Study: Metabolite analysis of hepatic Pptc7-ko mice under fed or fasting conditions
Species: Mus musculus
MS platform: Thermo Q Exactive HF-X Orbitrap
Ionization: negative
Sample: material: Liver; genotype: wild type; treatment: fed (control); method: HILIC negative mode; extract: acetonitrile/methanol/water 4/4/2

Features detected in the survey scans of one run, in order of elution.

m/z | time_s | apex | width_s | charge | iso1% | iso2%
154.8759 | 396 | 5.3e5 | 15 | - | - | -
98.0237 | 397 | 1.8e6 | 2 | - | - | -
135.9700 | 398 | 2.2e6 | 19 | - | - | -
179.0341 | 398 | 5.1e5 | 55 | - | - | -
124.0006 | 399 | 2.0e6 | 56 | - | - | -
116.9334 | 399 | 1.6e6 | 6 | - | - | -
91.0291 | 399 | 1.1e6 | 10 | - | - | -
116.9275 | 400 | 2.2e6 | 7 | - | - | -
98.0237 | 400 | 1.7e6 | 6 | - | - | -
84.9501 | 401 | 3.0e6 | 44 | - | - | -
204.0659 | 401 | 5.2e5 | 25 | - | - | -
91.0291 | 402 | 9.6e5 | 11 | - | - | -
116.9275 | 402 | 2.1e6 | 2 | - | - | -
148.9056 | 402 | 9.9e5 | 25 | - | - | -
116.9334 | 405 | 1.5e6 | 5 | - | - | -
647.3438 | 406 | 9.4e5 | 11 | - | - | -
430.8351 | 406 | 8.3e5 | 103 | - | - | -
456.8430 | 406 | 5.1e5 | 30 | - | - | -
178.0171 | 406 | 3.0e6 | 25 | 1 | 8 | -
712.4924 | 406 | 2.1e6 | 7 | 1 | 50 | -
116.9275 | 408 | 2.1e6 | 14 | - | - | -
157.0050 | 408 | 7.3e5 | 336 | - | - | -
114.9352 | 409 | 3.5e6 | 12 | - | - | -
85.0033 | 409 | 1.8e6 | 16 | - | - | -
98.0237 | 409 | 1.5e6 | 6 | - | - | -
136.9902 | 409 | 1.4e6 | 62 | - | - | -
796.5113 | 409 | 8.8e5 | 7 | - | - | -
159.9645 | 409 | 7.0e5 | 275 | - | - | -
208.9339 | 409 | 6.1e5 | 45 | - | - | -
124.0006 | 409 | 2.2e6 | 7 | - | - | -
207.9935 | 409 | 1.1e6 | 13 | - | - | -
313.9306 | 409 | 1.1e6 | 33 | - | - | -
256.0193 | 409 | 9.7e5 | 87 | - | - | -
237.0910 | 410 | 1.1e6 | 21 | - | - | -
148.9692 | 411 | 7.5e5 | 50 | - | - | -
98.0237 | 411 | 1.5e6 | 6 | - | - | -
156.0042 | 411 | 1.3e6 | 336 | - | - | -
132.8668 | 411 | 8.7e5 | 49 | - | - | -
305.0228 | 412 | 1.3e6 | 30 | 1 | 10 | -
157.8711 | 412 | 5.5e5 | 29 | - | - | -
483.0964 | 413 | 2.2e6 | 8 | 1 | 24 | -
500.2781 | 413 | 1.1e6 | 34 | - | - | -
91.0290 | 413 | 9.9e5 | 2 | - | - | -
476.2778 | 413 | 6.9e5 | 29 | 1 | 29 | -
209.0450 | 413 | 5.2e5 | 30 | - | - | -
524.2781 | 413 | 1.3e6 | 34 | 1 | 36 | -
235.9531 | 414 | 3.6e6 | 45 | - | - | -
156.0004 | 414 | 2.9e6 | 291 | - | - | -
156.9977 | 414 | 2.0e6 | 336 | - | - | -
116.0244 | 414 | 1.8e6 | 9 | - | - | -
148.9056 | 414 | 9.1e5 | 10 | - | - | -
91.0291 | 414 | 9.7e5 | 5 | - | - | -
274.8800 | 414 | 7.6e5 | 29 | - | - | -
349.0762 | 414 | 6.5e5 | 7 | - | - | -
233.9776 | 414 | 5.9e5 | 32 | - | - | -
300.1813 | 414 | 5.4e5 | 19 | - | - | -
387.0260 | 414 | 5.0e5 | 19 | - | - | -
116.0244 | 416 | 1.6e6 | 7 | - | - | -
194.9877 | 417 | 5.6e5 | 105 | - | - | -
156.9432 | 417 | 5.6e5 | 30 | - | - | -
135.9700 | 417 | 2.1e6 | 15 | - | - | -
98.0237 | 417 | 1.6e6 | 2 | - | - | -
268.0767 | 417 | 7.9e5 | 9 | - | - | -
167.9309 | 417 | 7.2e5 | 44 | - | - | -
134.8642 | 417 | 5.4e5 | 46 | - | - | -
174.9539 | 418 | 2.8e6 | 31 | - | - | -
155.9460 | 418 | 8.1e5 | 31 | - | - | -
946.5789 | 418 | 8.5e5 | 12 | 1 | 67 | 26
174.9608 | 418 | 7.4e5 | 25 | - | - | -
913.5792 | 418 | 5.1e5 | 7 | 1 | 62 | -
922.5787 | 418 | 5.1e5 | 11 | 1 | 60 | -
176.0379 | 419 | 8.0e5 | 28 | - | - | -
124.9726 | 419 | 6.0e5 | 20 | - | - | -
452.2780 | 421 | 1.7e6 | 29 | - | - | -
909.5497 | 421 | 1.5e6 | 6 | 1 | 57 | -
892.6065 | 422 | 4.0e6 | 7 | 1 | 53 | 19
195.0802 | 422 | 2.9e6 | 21 | - | - | -
890.5915 | 422 | 2.9e6 | 6 | 1 | 50 | -
790.5363 | 422 | 2.6e6 | 7 | 1 | 52 | 24
480.3094 | 422 | 9.9e5 | 26 | - | - | -
339.0780 | 422 | 7.3e5 | 23 | - | - | -
478.2937 | 422 | 6.8e5 | 25 | 1 | 29 | -
196.0278 | 422 | 3.1e6 | 11 | - | - | -
838.5602 | 422 | 2.4e6 | 7 | 1 | 57 | -
847.5606 | 422 | 1.9e6 | 6 | 1 | 51 | 29
881.5185 | 422 | 1.8e6 | 4 | 1 | 55 | -
85.0033 | 422 | 1.7e6 | 11 | - | - | -
162.0221 | 422 | 1.2e6 | 12 | - | - | -
867.5491 | 422 | 1.1e6 | 6 | 1 | 56 | 26
229.1552 | 422 | 1.1e6 | 7 | - | - | -
794.5707 | 422 | 6.9e5 | 5 | 1 | 48 | -
473.2820 | 422 | 5.4e5 | 15 | 1 | 33 | -
766.5392 | 423 | 2.9e6 | 7 | 1 | 48 | -
71.0127 | 423 | 2.0e6 | 58 | - | - | -
823.5610 | 423 | 1.5e6 | 7 | 1 | 48 | -
871.5337 | 423 | 9.8e5 | 3 | 1 | 46 | 14
843.5493 | 423 | 8.0e5 | 7 | 1 | 75 | -
147.0289 | 423 | 6.8e5 | 57 | - | - | -
174.0116 | 423 | 6.2e5 | 10 | - | - | -
208.0721 | 423 | 5.6e5 | 12 | - | - | -
98.0237 | 423 | 1.7e6 | 12 | - | - | -
146.0271 | 424 | 7.7e5 | 11 | - | - | -
293.1754 | 424 | 5.6e5 | 9 | - | - | -
99.0077 | 424 | 4.1e6 | 47 | - | - | -
84.9501 | 424 | 1.9e6 | 4 | - | - | -
137.9856 | 424 | 9.8e5 | 94 | - | - | -
215.0226 | 424 | 6.1e5 | 14 | - | - | -
175.0239 | 425 | 3.5e6 | 8 | 1 | 6 | -
147.9455 | 425 | 1.8e6 | 69 | - | - | -
130.9301 | 426 | 9.7e5 | 11 | - | - | -
149.9438 | 426 | 8.4e5 | 59 | - | - | -
145.0496 | 427 | 4.3e6 | 16 | 1 | 7 | -
861.5487 | 427 | 3.5e6 | 4 | 1 | 43 | 18
116.0243 | 427 | 1.8e6 | 6 | - | - | -
770.5702 | 427 | 1.3e6 | 8 | 1 | 47 | 19
768.5543 | 427 | 1.1e6 | 8 | 1 | 36 | -
91.0291 | 427 | 1.0e6 | 7 | - | - | -
827.5933 | 427 | 7.5e5 | 7 | - | - | -
740.5241 | 427 | 7.2e5 | 6 | 1 | 42 | -
803.5605 | 427 | 7.0e5 | 5 | - | - | -
830.5906 | 427 | 7.0e5 | 6 | 1 | 58 | 28
825.5755 | 427 | 6.3e5 | 8 | - | - | -
103.9556 | 427 | 5.5e5 | 59 | - | - | -
819.5497 | 428 | 2.6e6 | 6 | 1 | 55 | -
802.5603 | 428 | 1.1e6 | 5 | - | - | -
804.5756 | 428 | 6.3e5 | 4 | 1 | 39 | -
788.5463 | 428 | 5.5e5 | 4 | 1 | 63 | -
790.5629 | 429 | 3.4e6 | 5 | 1 | 49 | -
898.5787 | 429 | 2.6e6 | 6 | 1 | 54 | -
792.5760 | 429 | 2.5e6 | 5 | 1 | 40 | -
84.9501 | 429 | 1.6e6 | 2 | - | - | -
233.9237 | 430 | 2.1e6 | 7 | 1 | 14 | 10
234.9211 | 430 | 1.5e6 | 7 | - | - | -
370.8682 | 430 | 8.8e5 | 6 | 1 | 30 | 26
310.9017 | 431 | 3.6e6 | 6 | - | - | -
292.8912 | 431 | 3.2e6 | 6 | - | - | -
235.9532 | 431 | 2.5e6 | 9 | - | - | -
292.9455 | 431 | 1.9e6 | 7 | - | - | -
146.8494 | 431 | 1.0e6 | 7 | - | - | -
349.0762 | 431 | 9.8e5 | 4 | - | - | -
256.0192 | 431 | 8.0e5 | 13 | - | - | -
311.9012 | 431 | 6.7e5 | 6 | - | - | -
154.8758 | 431 | 6.4e5 | 5 | - | - | -
293.8908 | 431 | 5.9e5 | 6 | - | - | -
208.9340 | 431 | 5.3e5 | 9 | - | - | -
84.9501 | 431 | 1.4e6 | 13 | - | - | -
374.8941 | 431 | 1.2e6 | 7 | 1 | 18 | -
434.8609 | 431 | 8.1e5 | 6 | - | - | -
313.9306 | 431 | 6.5e5 | 8 | - | - | -
254.9062 | 431 | 5.2e5 | 8 | - | - | -
91.0290 | 432 | 1.1e6 | 5 | - | - | -
314.9275 | 432 | 2.4e6 | 8 | - | - | -
305.0123 | 432 | 6.3e5 | 13 | - | - | -
254.9606 | 433 | 2.0e6 | 10 | - | - | -
148.9056 | 433 | 1.6e6 | 10 | - | - | -
336.9094 | 433 | 7.8e5 | 9 | 1 | 19 | -
414.8868 | 433 | 6.7e5 | 7 | - | - | -
276.9427 | 433 | 5.2e5 | 9 | - | - | -
474.8533 | 433 | 5.0e5 | 7 | 1 | 25 | -
116.0244 | 434 | 2.1e6 | 8 | - | - | -
396.9304 | 434 | 6.6e5 | 9 | 1 | 23 | -
358.9456 | 435 | 5.6e5 | 8 | - | - | -
336.9634 | 435 | 5.5e5 | 8 | - | - | -
124.0006 | 436 | 3.2e6 | 30 | - | - | -
91.0291 | 436 | 1.2e6 | 6 | - | - | -
140.9847 | 436 | 8.6e5 | 3 | - | - | -
254.9485 | 436 | 6.2e5 | 8 | - | - | -
244.8968 | 436 | 6.1e5 | 9 | - | - | -
236.9920 | 436 | 5.4e5 | 7 | - | - | -
148.9056 | 437 | 1.7e6 | 6 | - | - | -
155.8732 | 437 | 9.0e5 | 10 | - | - | -
387.0259 | 437 | 8.4e5 | 9 | - | - | -
473.1448 | 437 | 6.6e5 | 12 | - | - | -
146.9074 | 437 | 3.9e6 | 15 | - | - | -
116.9334 | 437 | 3.4e6 | 57 | - | - | -
305.0228 | 437 | 2.3e6 | 11 | - | - | -
219.9770 | 437 | 1.0e6 | 8 | - | - | -
271.9402 | 437 | 9.1e5 | 11 | - | - | -
116.9714 | 437 | 8.0e5 | 11 | - | - | -
225.9940 | 437 | 7.0e5 | 10 | - | - | -
98.9480 | 437 | 5.8e5 | 13 | - | - | -
203.9993 | 437 | 5.1e5 | 8 | - | - | -
320.9967 | 437 | 5.0e5 | 11 | - | - | -
381.0089 | 438 | 9.2e5 | 6 | - | - | -
132.8668 | 439 | 1.1e6 | 12 | - | - | -
892.6064 | 440 | 4.5e6 | 3 | 1 | 49 | 16
890.5909 | 440 | 3.7e6 | 3 | 1 | 53 | -
102.0186 | 440 | 1.3e6 | 10 | - | - | -
888.5756 | 440 | 1.1e6 | 3 | 1 | 54 | -
91.0291 | 440 | 1.0e6 | 5 | - | - | -
868.6060 | 441 | 4.3e6 | 3 | 1 | 58 | 17
374.2444 | 441 | 8.9e5 | 25 | 1 | 25 | -
847.5602 | 441 | 8.4e5 | 3 | 1 | 57 | -
790.5387 | 441 | 2.5e6 | 3 | 1 | 49 | 21
946.5788 | 441 | 1.4e6 | 3 | 1 | 52 | 24
128.0343 | 441 | 1.3e6 | 59 | 1 | 7 | -
862.5600 | 441 | 8.9e5 | 3 | 1 | 52 | -
867.5486 | 441 | 8.5e5 | 3 | 1 | 50 | 25
234.9753 | 442 | 3.4e6 | 10 | - | - | -
766.5388 | 442 | 2.3e6 | 3 | 1 | 44 | -
102.0185 | 442 | 1.4e6 | 3 | - | - | -
236.9706 | 442 | 1.2e6 | 8 | - | - | -
922.5789 | 442 | 1.0e6 | 3 | 1 | 62 | -
823.5607 | 442 | 8.2e5 | 3 | 1 | 45 | -
141.1264 | 442 | 6.6e5 | 7 | - | - | -
843.5497 | 442 | 6.4e5 | 3 | 1 | 51 | -
838.5603 | 443 | 2.0e6 | 3 | 1 | 56 | -
218.9577 | 443 | 1.7e6 | 20 | - | - | -
99.0077 | 443 | 1.3e6 | 6 | - | - | -
317.9762 | 443 | 1.3e6 | 27 | - | - | -
184.0094 | 443 | 1.1e6 | 29 | - | - | -
209.9683 | 444 | 3.0e6 | 7 | - | - | -
768.5531 | 444 | 6.8e5 | 4 | 1 | 49 | -
79.9563 | 444 | 1.6e6 | 6 | - | - | -
215.0224 | 444 | 1.5e6 | 6 | - | - | -
134.0462 | 444 | 1.2e6 | 30 | - | - | -
111.0077 | 444 | 9.4e5 | 6 | - | - | -
770.5697 | 444 | 8.2e5 | 3 | 1 | 50 | -
814.5602 | 445 | 3.1e6 | 3 | 1 | 49 | -
151.0602 | 445 | 2.2e6 | 8 | 1 | 6 | -
190.0349 | 445 | 1.4e6 | 11 | - | - | -
106.9798 | 445 | 7.7e5 | 6 | - | - | -
137.9856 | 445 | 6.8e5 | 8 | - | - | -
174.0011 | 445 | 6.2e5 | 7 | - | - | -
125.9898 | 445 | 6.1e5 | 6 | - | - | -
74.0236 | 445 | 5.7e5 | 34 | - | - | -
144.0656 | 446 | 4.2e6 | 7 | 1 | 5 | -
742.5392 | 446 | 3.7e6 | 3 | 1 | 44 | 29
898.5787 | 446 | 1.6e6 | 3 | 1 | 52 | -
102.0186 | 446 | 1.6e6 | 6 | - | - | -
819.5493 | 446 | 1.1e6 | 3 | 1 | 55 | -
229.0436 | 446 | 1.0e6 | 6 | - | - | -
166.0171 | 446 | 7.6e5 | 10 | - | - | -
133.0496 | 446 | 5.8e5 | 6 | - | - | -
226.0118 | 446 | 2.4e6 | 15 | 1 | 8 | 30
799.5605 | 446 | 1.1e6 | 3 | 1 | 36 | 29
288.0933 | 446 | 7.4e5 | 6 | - | - | -
802.5593 | 446 | 5.6e5 | 3 | 1 | 50 | -
790.5603 | 447 | 1.6e6 | 3 | 1 | 45 | -
788.5450 | 447 | 5.8e5 | 2 | - | - | -
124.0005 | 448 | 2.1e6 | 20 | - | - | -
792.5746 | 448 | 1.0e6 | 3 | 1 | 45 | 13
116.0244 | 449 | 2.6e6 | 36 | - | - | -
85.0032 | 449 | 2.5e6 | 36 | - | - | -
68.0131 | 449 | 1.1e6 | 310 | - | - | -
120.0373 | 449 | 8.7e5 | 30 | - | - | -
127.0002 | 450 | 1.6e6 | 35 | - | - | -
158.9381 | 450 | 1.1e6 | 11 | - | - | -
147.9620 | 450 | 6.2e5 | 32 | - | - | -
135.9700 | 450 | 2.0e6 | 12 | - | - | -
224.0227 | 451 | 5.0e5 | 34 | - | - | -
299.0058 | 451 | 2.5e6 | 29 | - | - | -
834.5289 | 451 | 1.1e6 | 6 | 1 | 52 | 18
167.9308 | 452 | 1.4e6 | 30 | - | - | -
810.5285 | 452 | 9.1e5 | 7 | 1 | 51 | 16
387.0258 | 452 | 5.9e5 | 17 | - | - | -
243.0618 | 452 | 1.7e6 | 7 | 1 | 10 | -
141.1232 | 452 | 1.6e6 | 12 | - | - | -
68.0130 | 452 | 1.4e6 | 8 | - | - | -
806.4977 | 452 | 6.1e5 | 8 | 1 | 51 | -
283.0282 | 455 | 1.6e6 | 28 | 1 | 18 | -
134.0461 | 455 | 1.1e6 | 2 | - | - | -
248.9729 | 455 | 1.7e6 | 35 | - | - | -
197.9624 | 455 | 1.4e6 | 37 | - | - | -
104.0423 | 455 | 6.2e5 | 3 | - | - | -
150.0410 | 456 | 5.7e5 | 7 | - | - | -
761.5815 | 456 | 5.3e5 | 8 | 1 | 44 | -
141.0460 | 457 | 8.2e5 | 11 | - | - | -
91.0291 | 457 | 1.2e6 | 21 | 1 | 8 | -
185.0423 | 460 | 4.4e6 | 7 | - | - | -
188.0169 | 460 | 2.2e6 | 7 | 1 | 7 | -
157.8711 | 460 | 1.3e6 | 31 | - | - | -
68.0130 | 460 | 1.3e6 | 8 | - | - | -
225.0974 | 460 | 1.4e6 | 6 | 1 | 8 | -
524.2779 | 460 | 1.2e6 | 3 | 1 | 30 | -
500.2779 | 460 | 1.1e6 | 3 | 1 | 32 | -
626.3463 | 460 | 5.4e5 | 9 | 1 | 35 | -
148.9056 | 462 | 2.3e6 | 18 | - | - | -
155.8732 | 462 | 2.3e6 | 30 | - | - | -
140.9071 | 462 | 2.1e6 | 12 | - | - | -
141.0476 | 462 | 5.9e5 | 5 | - | - | -
135.9700 | 463 | 1.7e6 | 22 | - | - | -
94.9795 | 463 | 1.6e6 | 16 | - | - | -
129.0183 | 463 | 1.5e6 | 12 | 1 | 8 | -
98.9480 | 463 | 9.4e5 | 33 | - | - | -
181.0498 | 464 | 3.4e6 | 3 | 1 | 10 | -
281.0511 | 464 | 4.1e6 | 12 | - | - | -
242.0777 | 464 | 8.6e5 | 5 | - | - | -
476.2776 | 464 | 6.9e5 | 3 | - | - | -
89.0380 | 465 | 4.0e6 | 3 | - | - | -
280.0670 | 465 | 1.6e6 | 12 | - | - | -
171.0143 | 465 | 1.4e6 | 13 | - | - | -
205.8665 | 465 | 7.4e5 | 22 | - | - | -
177.9562 | 465 | 1.9e6 | 8 | - | - | -
281.2483 | 465 | 1.9e6 | 4 | 1 | 19 | -
247.0132 | 466 | 4.7e6 | 10 | - | - | -
205.9624 | 466 | 1.0e6 | 11 | - | - | -
389.0372 | 466 | 8.9e5 | 7 | - | - | -
216.9841 | 466 | 6.7e5 | 4 | - | - | -
403.0704 | 466 | 6.2e5 | 8 | - | - | -
373.0597 | 466 | 6.1e5 | 10 | - | - | -
279.2326 | 466 | 1.4e6 | 4 | - | - | -
88.7731 | 466 | 1.2e6 | 7 | - | - | -
216.8298 | 466 | 9.9e5 | 15 | - | - | -
283.0407 | 466 | 8.9e5 | 8 | - | - | -
524.2776 | 467 | 1.7e6 | 4 | 1 | 43 | -
89.4132 | 467 | 7.4e5 | 6 | - | - | -
88.4082 | 467 | 6.9e5 | 5 | - | - | -
89.2301 | 468 | 2.6e6 | 6 | - | - | -
293.0332 | 468 | 2.0e6 | 3 | - | - | -
88.6366 | 468 | 1.1e6 | 4 | - | - | -
88.5954 | 468 | 1.1e6 | 4 | - | - | -
425.0647 | 468 | 8.4e5 | 5 | - | - | -
89.4546 | 468 | 6.9e5 | 4 | - | - | -
221.2225 | 468 | 6.7e5 | 3 | - | - | -
89.6451 | 468 | 6.6e5 | 4 | - | - | -
305.9893 | 468 | 5.0e5 | 4 | - | - | -
609.3604 | 468 | 5.0e5 | 6 | - | - | -
186.0448 | 468 | 4.4e6 | 4 | - | - | -
71.0127 | 468 | 3.4e6 | 8 | - | - | -
222.0107 | 468 | 3.3e6 | 4 | - | - | -
307.0345 | 468 | 3.1e6 | 5 | 1 | 18 | -
277.0238 | 468 | 3.0e6 | 6 | 1 | 11 | -
261.0464 | 468 | 2.8e6 | 8 | - | - | -
217.0112 | 468 | 2.7e6 | 5 | - | - | -
291.0570 | 468 | 2.7e6 | 6 | 1 | 14 | -
313.0513 | 468 | 2.5e6 | 5 | 1 | 16 | -
298.9893 | 468 | 2.2e6 | 4 | - | - | -
214.8320 | 468 | 2.1e6 | 19 | - | - | -
148.9902 | 468 | 1.9e6 | 10 | - | - | -
500.2781 | 468 | 1.6e6 | 3 | 1 | 27 | -
185.0115 | 468 | 1.6e6 | 10 | - | - | -
82.0287 | 468 | 1.2e6 | 6 | - | - | -
220.7979 | 468 | 9.2e5 | 3 | - | - | -
175.0046 | 468 | 8.2e5 | 6 | - | - | -
419.0478 | 468 | 8.1e5 | 6 | - | - | -
179.9544 | 468 | 8.1e5 | 8 | - | - | -
608.3568 | 468 | 6.9e5 | 5 | - | - | -
253.2169 | 468 | 5.8e5 | 4 | - | - | -
326.0049 | 468 | 5.5e5 | 7 | - | - | -
243.9676 | 469 | 3.8e6 | 8 | 1 | 17 | -
584.3569 | 469 | 1.3e6 | 5 | - | - | -
359.0269 | 469 | 5.6e5 | 10 | - | - | -
212.8340 | 469 | 1.8e6 | 19 | - | - | -
146.9818 | 469 | 9.3e5 | 12 | - | - | -
89.4550 | 469 | 6.1e5 | 3 | - | - | -
395.0543 | 469 | 5.0e5 | 7 | - | - | -
612.3872 | 470 | 5.0e5 | 7 | - | - | -
231.0355 | 470 | 2.0e6 | 13 | - | - | -
263.0404 | 471 | 4.3e6 | 11 | - | - | -
262.9892 | 471 | 1.7e6 | 12 | - | - | -
478.2938 | 471 | 1.4e6 | 4 | 1 | 31 | -
602.3460 | 471 | 9.8e5 | 6 | 1 | 35 | -
203.8682 | 471 | 7.5e5 | 23 | - | - | -
227.2012 | 471 | 6.5e5 | 4 | - | - | -
476.2778 | 471 | 1.3e6 | 3 | 1 | 22 | -
141.1264 | 471 | 5.0e5 | 4 | - | - | -
158.9880 | 471 | 5.0e5 | 10 | - | - | -
114.0298 | 472 | 2.1e6 | 3 | - | - | -
148.9056 | 472 | 2.0e6 | 4 | - | - | -
140.9073 | 472 | 1.6e6 | 3 | - | - | -
272.0806 | 472 | 1.3e6 | 5 | - | - | -
197.9625 | 472 | 1.2e6 | 9 | - | - | -
141.1230 | 472 | 1.2e6 | 3 | - | - | -
168.0328 | 472 | 1.1e6 | 5 | - | - | -
508.3406 | 472 | 9.7e5 | 6 | 1 | 37 | -
146.8495 | 472 | 8.7e5 | 3 | - | - | -
329.0163 | 472 | 6.4e5 | 5 | - | - | -
582.3776 | 473 | 3.3e6 | 4 | 1 | 37 | 9
580.3620 | 473 | 2.1e6 | 4 | 1 | 25 | -
220.0317 | 473 | 1.7e6 | 4 | - | - | -
127.0002 | 473 | 1.3e6 | 9 | - | - | -
102.0186 | 473 | 1.1e6 | 30 | - | - | -
283.0778 | 473 | 6.1e5 | 9 | - | - | -
506.3248 | 473 | 5.0e5 | 4 | 1 | 36 | -
223.0194 | 473 | 3.9e6 | 9 | - | - | -
761.5812 | 473 | 1.6e6 | 3 | 1 | 54 | 14
619.2887 | 473 | 1.2e6 | 3 | 1 | 35 | -
239.0393 | 473 | 1.2e6 | 4 | - | - | -
305.0227 | 473 | 1.1e6 | 8 | - | - | -
140.9861 | 473 | 6.5e5 | 6 | - | - | -
578.3461 | 474 | 4.5e6 | 6 | 1 | 28 | -
114.0298 | 474 | 2.0e6 | 3 | - | - | -
97.0032 | 474 | 1.4e6 | 5 | - | - | -
504.3093 | 474 | 1.1e6 | 5 | 1 | 29 | -
88.9796 | 474 | 5.6e5 | 4 | - | - | -
305.0122 | 474 | 5.1e5 | 30 | - | - | -
313.0393 | 474 | 5.0e5 | 9 | - | - | -
143.9904 | 474 | 2.3e6 | 8 | - | - | -
85.0032 | 474 | 1.5e6 | 8 | - | - | -
124.0005 | 474 | 1.2e6 | 11 | - | - | -
218.0058 | 475 | 1.2e6 | 10 | 1 | 20 | -
636.3492 | 475 | 6.4e5 | 3 | 1 | 24 | -
557.3202 | 475 | 5.0e5 | 4 | - | - | -
141.0464 | 475 | 6.4e5 | 10 | - | - | -
184.0094 | 475 | 6.3e5 | 10 | - | - | -
89.0787 | 476 | 7.9e5 | 12 | - | - | -
141.1262 | 476 | 5.0e5 | 5 | - | - | -
299.0058 | 476 | 1.6e6 | 9 | - | - | -
313.9306 | 476 | 1.2e6 | 3 | - | - | -
